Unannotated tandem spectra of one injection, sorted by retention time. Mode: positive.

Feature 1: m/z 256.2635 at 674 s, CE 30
strong (>30%): 256.2632
medium (5-30%): 54.2728 55.4953 59.8736 61.0558

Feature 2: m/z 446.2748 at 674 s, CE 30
strong (>30%): 51.3189 72.3231 81.3932 82.0845 88.1119 94.2387 125.2055 125.3571 219.0133

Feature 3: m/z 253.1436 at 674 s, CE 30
strong (>30%): 53.6640 54.2332 84.2531 97.3907 109.8566 185.4171 210.0319 215.2464 220.3842

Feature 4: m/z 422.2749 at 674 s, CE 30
strong (>30%): 50.0839 85.5810 85.7125 100.1197 106.1278 113.2098 154.3677 196.6428

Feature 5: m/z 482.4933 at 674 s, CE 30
strong (>30%): 89.0595 133.0858 482.4919
medium (5-30%): 114.0548 148.9715 177.1125 318.2870

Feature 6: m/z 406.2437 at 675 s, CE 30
strong (>30%): 96.6595 332.2747

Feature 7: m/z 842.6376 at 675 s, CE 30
strong (>30%): 184.0732 659.5000
medium (5-30%): 146.9817 783.4899
weak (<5%): 353.3049 411.4970 431.4478 451.9127 479.9914 487.2206 637.5199 660.5100 784.5978

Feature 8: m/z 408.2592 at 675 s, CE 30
strong (>30%): 59.5569 59.6074 77.7768 129.9621 301.0697

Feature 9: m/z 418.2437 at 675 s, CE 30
strong (>30%): 52.1425 70.1040 80.7190 81.6255 247.4627 345.2106

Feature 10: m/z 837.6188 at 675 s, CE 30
strong (>30%): 184.0728 340.3216 837.6217
medium (5-30%): 100.8886 117.0386 123.1155 185.0758 186.0792 216.1227 298.2033 623.5043

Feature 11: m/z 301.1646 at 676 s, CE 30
strong (>30%): 109.9381 131.6570 208.8573 227.4522 275.8696 299.4359

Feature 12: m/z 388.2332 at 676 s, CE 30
strong (>30%): 82.4949 88.1122 174.6697 280.4248

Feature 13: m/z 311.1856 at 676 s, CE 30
strong (>30%): 61.8575 93.7692 121.4362 152.4270 201.8726 284.3890 295.7419 297.2516

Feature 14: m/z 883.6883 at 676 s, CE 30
strong (>30%): 181.2052 184.0724 289.1034 370.9961

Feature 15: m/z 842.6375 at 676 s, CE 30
strong (>30%): 184.0732
medium (5-30%): 146.9819 185.0768 660.4978 785.5878
weak (<5%): 661.5150 784.4890

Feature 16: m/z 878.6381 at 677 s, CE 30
strong (>30%): 184.0734
medium (5-30%): 136.3661 141.5533 344.5966 355.5887

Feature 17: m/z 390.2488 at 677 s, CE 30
strong (>30%): 149.0231
medium (5-30%): 54.4857 70.1158 98.1304 100.9832 136.7196 137.7855

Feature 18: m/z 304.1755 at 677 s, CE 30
strong (>30%): 141.8155 238.8259

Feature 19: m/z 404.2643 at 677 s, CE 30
strong (>30%): 55.7988 106.0936 112.9242 117.4462 122.0616 161.4047

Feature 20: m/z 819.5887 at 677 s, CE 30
strong (>30%): 184.0732
medium (5-30%): 86.0963 146.9817 603.5348 636.5041 760.4969
weak (<5%): 124.9993 614.5217 635.5038

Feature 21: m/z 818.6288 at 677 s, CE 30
strong (>30%): 146.9816 635.5009 759.4942
medium (5-30%): 86.0963 184.0732 613.5200 636.5056 760.4894
weak (<5%): 107.0860 185.0775 491.2534 603.5358 614.5277 759.6602

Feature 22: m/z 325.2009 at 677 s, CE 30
strong (>30%): 51.9212 63.8994 202.2484 295.7631 296.3367

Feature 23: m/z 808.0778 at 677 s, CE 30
strong (>30%): 146.9816 184.0732
medium (5-30%): 86.0962 602.5220 624.5040 625.5076 748.4987
weak (<5%): 147.9852 623.4950 749.5054

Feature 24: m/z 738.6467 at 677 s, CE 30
strong (>30%): 184.0733
medium (5-30%): 297.7480 556.5150 629.8279

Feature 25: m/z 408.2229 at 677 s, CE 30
strong (>30%): 156.5364 306.0069 402.3811

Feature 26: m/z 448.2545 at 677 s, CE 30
strong (>30%): 72.6085 110.1016 149.9283 164.4802 202.8622 233.7220 388.5246

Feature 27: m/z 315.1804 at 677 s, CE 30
strong (>30%): 53.5358 59.4357 63.4862 151.0872 184.6681 222.1268

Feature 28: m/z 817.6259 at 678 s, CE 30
strong (>30%): 146.9818 184.0731 635.5023
medium (5-30%): 86.0965 185.0750 590.7747 613.5248 759.4983

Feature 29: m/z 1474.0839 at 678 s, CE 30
strong (>30%): 184.0732
medium (5-30%): 784.5856

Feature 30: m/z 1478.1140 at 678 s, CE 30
strong (>30%): 184.0733
weak (<5%): 185.0771 227.7615 721.5561 757.8049

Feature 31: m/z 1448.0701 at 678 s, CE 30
strong (>30%): 184.0730
medium (5-30%): 251.0291 410.6808 544.2453

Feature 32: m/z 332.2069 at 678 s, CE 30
strong (>30%): 65.0673 75.4097 211.6775 267.3604

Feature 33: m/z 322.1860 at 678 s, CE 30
strong (>30%): 63.6992

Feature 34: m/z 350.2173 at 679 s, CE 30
strong (>30%): 55.2364 57.0651 70.4836 81.8306 141.6833 209.5288

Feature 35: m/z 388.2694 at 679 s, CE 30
strong (>30%): 53.6272 61.2905 74.8413 80.1620 87.7215

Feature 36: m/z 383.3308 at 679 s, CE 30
strong (>30%): 383.3322
medium (5-30%): 51.3446 71.2603 73.4604 101.7238 201.5836 373.7553

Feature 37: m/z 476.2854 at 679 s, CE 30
strong (>30%): 89.2822 93.2343 111.1330

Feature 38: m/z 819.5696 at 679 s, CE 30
strong (>30%): 184.0732
medium (5-30%): 86.0964 146.9814 635.5097 636.5057 760.4930
weak (<5%): 125.0002 603.5334 614.5261 819.5739

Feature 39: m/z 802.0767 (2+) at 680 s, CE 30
strong (>30%): 184.0735
medium (5-30%): 185.0757 228.3089 603.5377 623.5021 818.5599

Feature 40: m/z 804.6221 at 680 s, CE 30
strong (>30%): 184.0730
medium (5-30%): 193.9732 438.5198 746.5783

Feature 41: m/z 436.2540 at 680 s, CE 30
strong (>30%): 95.1069 143.1733 323.0872 405.9287

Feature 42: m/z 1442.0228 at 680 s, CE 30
strong (>30%): 166.1602 184.0731 285.1845 327.2886 549.4888 611.5051 612.5058 653.8930 1095.8772

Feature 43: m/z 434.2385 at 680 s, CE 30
strong (>30%): 112.9283 123.0801 133.9311 337.9555

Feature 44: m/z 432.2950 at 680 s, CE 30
strong (>30%): 55.0134 58.0889 79.3989 135.3941 221.7308

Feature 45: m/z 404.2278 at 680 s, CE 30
strong (>30%): 61.0652 107.2036

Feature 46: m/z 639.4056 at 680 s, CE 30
strong (>30%): 75.6191 93.7727 220.8909 279.7365

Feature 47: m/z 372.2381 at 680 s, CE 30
strong (>30%): 53.4150 55.2471 72.5224 73.8635 364.5324

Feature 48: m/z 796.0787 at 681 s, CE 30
strong (>30%): 184.0734
weak (<5%): 86.0962

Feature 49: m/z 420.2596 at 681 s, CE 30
strong (>30%): 127.5111 222.7275 224.3372

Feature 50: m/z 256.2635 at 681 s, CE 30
strong (>30%): 256.2639
medium (5-30%): 60.5142 69.6802 101.5886 101.7364 104.6545 191.4101

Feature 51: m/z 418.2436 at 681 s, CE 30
strong (>30%): 92.8015 179.1610 187.5221 270.4182

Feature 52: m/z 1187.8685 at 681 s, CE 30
strong (>30%): 184.0732
medium (5-30%): 124.9999 146.9812 185.0783 502.3281 504.3416 623.5001 747.4922 784.5815 806.5671 807.5659
weak (<5%): 601.5240 975.5992 1109.4235

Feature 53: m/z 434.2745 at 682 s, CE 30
strong (>30%): 57.3133 59.4580 79.2954 85.3138 97.0646 122.7284 387.2589

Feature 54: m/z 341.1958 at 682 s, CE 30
strong (>30%): 78.9924 180.0774 205.2426 308.2451

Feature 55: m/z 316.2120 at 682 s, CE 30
strong (>30%): 140.8009 313.5873 316.2164

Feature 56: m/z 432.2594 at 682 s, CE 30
strong (>30%): 51.0933 83.6464 101.2965 222.6325 224.7740 253.0280 268.3884

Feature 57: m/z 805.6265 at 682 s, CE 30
strong (>30%): 146.9816 623.5012 747.4913
medium (5-30%): 86.0963 184.0733 465.2405 601.5211
weak (<5%): 95.0854 115.9833 142.9092 185.0773 263.2349 502.3329

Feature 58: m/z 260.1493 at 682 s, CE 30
strong (>30%): 127.7839 145.2366 231.2772 250.7343

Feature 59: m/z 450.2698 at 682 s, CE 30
strong (>30%): 50.0848 52.8331 55.3451 58.6590 74.8817 119.3217 191.3727

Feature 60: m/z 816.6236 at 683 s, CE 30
strong (>30%): 184.0735
medium (5-30%): 463.4642

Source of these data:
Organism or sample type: Caenorhabditis elegans
Mass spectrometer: Thermo Orbitrap ID-X Tribrid
Study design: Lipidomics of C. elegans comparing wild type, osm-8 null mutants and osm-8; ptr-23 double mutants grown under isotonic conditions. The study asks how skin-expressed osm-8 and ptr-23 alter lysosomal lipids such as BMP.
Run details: medium: NGM plates with OP50, 51 mM NaCl; genotype: osm-8(dr170) ptr-23(dr180) double mutant; method: positive mode lipidomics, C18; time: day 1 adult; material: whole worms (day 1 adults)
Data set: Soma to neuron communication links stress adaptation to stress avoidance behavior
